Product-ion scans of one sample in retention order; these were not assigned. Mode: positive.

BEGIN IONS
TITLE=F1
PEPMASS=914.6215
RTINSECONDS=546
283.9980 100
266.9941 31
284.9984 24
184.0747 14
268.0020 10
305.9695 8
265.9840 7
307.9856 7
306.9832 6
612.6143 6
630.6208 6
264.2712 5
657.3718 5
310.0187 5
END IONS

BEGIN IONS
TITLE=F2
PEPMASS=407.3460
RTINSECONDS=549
184.0735 100
264.2685 45
124.9987 13
185.0755 9
265.2687 9
262.2525 4
END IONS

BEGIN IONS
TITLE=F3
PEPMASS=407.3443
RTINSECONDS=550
184.0730 100
264.2689 44
265.2701 13
124.9986 12
185.0769 7
86.0960 4
262.2522 4
END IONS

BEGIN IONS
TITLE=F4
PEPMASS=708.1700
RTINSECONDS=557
708.1660 100
357.0675 38
356.0742 22
358.0675 21
300.0602 19
301.0619 18
361.0192 16
223.0645 16
225.0636 16
287.0103 15
299.0628 13
374.0976 12
355.0724 12
286.0186 11
END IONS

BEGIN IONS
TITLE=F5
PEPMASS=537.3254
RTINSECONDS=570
253.0411 100
309.1034 90
365.1644 75
282.2779 64
283.2841 24
310.1097 21
281.2908 14
366.1662 13
421.2269 10
499.2683 10
254.0419 8
264.2654 7
271.0521 6
422.2219 6
END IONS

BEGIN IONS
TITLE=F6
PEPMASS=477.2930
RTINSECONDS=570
253.0431 100
309.1061 37
365.1643 19
254.0460 15
327.1144 11
147.1132 10
310.1016 9
177.0106 7
251.0449 7
161.1329 5
251.0050 4
END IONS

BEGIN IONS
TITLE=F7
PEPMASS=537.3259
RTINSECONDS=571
309.1042 100
253.0426 79
365.1686 76
282.2795 58
366.1710 20
310.1043 19
499.2682 18
309.0641 12
299.3055 11
421.2324 10
254.0460 10
283.2809 10
327.1141 9
365.1214 8
END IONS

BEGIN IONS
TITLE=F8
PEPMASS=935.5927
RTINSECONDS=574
305.9808 100
306.9886 22
935.6008 21
303.9901 14
206.0566 9
184.0766 8
246.9087 7
289.9932 6
288.9706 6
END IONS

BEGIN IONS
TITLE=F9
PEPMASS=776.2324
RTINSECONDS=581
355.0714 100
299.0626 58
359.0290 41
356.0701 37
285.0109 29
223.0633 27
429.0865 24
371.0999 22
300.0605 18
225.0444 16
357.0675 15
184.0739 15
373.0843 13
167.0557 11
END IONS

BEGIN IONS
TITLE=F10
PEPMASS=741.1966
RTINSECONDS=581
299.0615 100
359.0294 41
239.0930 35
225.0438 34
300.0608 32
167.0562 31
281.0508 27
344.9763 19
415.0295 18
301.0594 18
355.0668 15
149.0444 14
360.0270 13
285.0106 11
END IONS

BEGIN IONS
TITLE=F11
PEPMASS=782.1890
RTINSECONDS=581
782.1879 100
184.0725 23
357.0692 20
361.0251 13
299.0623 11
373.1009 10
356.0682 9
300.0638 9
301.0572 9
287.0071 9
225.0608 9
223.0642 8
224.0610 7
360.0461 7
END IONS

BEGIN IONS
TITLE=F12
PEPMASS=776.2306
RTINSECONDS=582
355.0706 100
299.0609 66
359.0263 61
184.0722 44
223.0646 37
356.0710 34
371.1014 31
285.0117 30
300.0594 22
167.0572 20
225.0428 20
360.0287 19
429.0863 14
357.0661 13
END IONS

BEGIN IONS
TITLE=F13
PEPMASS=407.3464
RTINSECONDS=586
184.0730 100
264.2679 47
265.2766 12
124.9989 6
86.0964 6
262.2652 4
END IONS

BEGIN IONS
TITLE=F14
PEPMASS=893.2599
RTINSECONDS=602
355.0684 100
299.0627 43
239.0938 41
356.0704 41
359.0280 39
357.0693 26
223.0629 25
371.0945 23
167.0527 22
225.0430 18
300.0654 17
373.0781 16
373.0948 15
285.0138 14
END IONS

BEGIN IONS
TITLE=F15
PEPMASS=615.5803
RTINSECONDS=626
615.5793 100
END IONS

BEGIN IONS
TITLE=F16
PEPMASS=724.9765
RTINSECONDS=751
701.9623 100
703.9591 31
683.9540 26
711.9550 19
681.9536 19
702.9620 18
582.0128 18
622.0240 10
685.9384 10
724.9775 8
602.0149 7
713.9690 7
684.9512 6
561.0023 5
END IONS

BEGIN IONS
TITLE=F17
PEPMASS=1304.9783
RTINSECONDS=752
701.9624 100
703.9600 42
683.9522 14
702.9652 13
711.9530 10
1304.9857 9
685.9506 7
701.8826 6
704.9609 4
681.9597 4
713.9577 4
684.9586 4
END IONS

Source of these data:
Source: Homo sapiens
MS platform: maXis
Sample: material: plasma
Project: S aureus infection biomarkers
Tags: GNPS, Metabolomics, plasma, human
Repository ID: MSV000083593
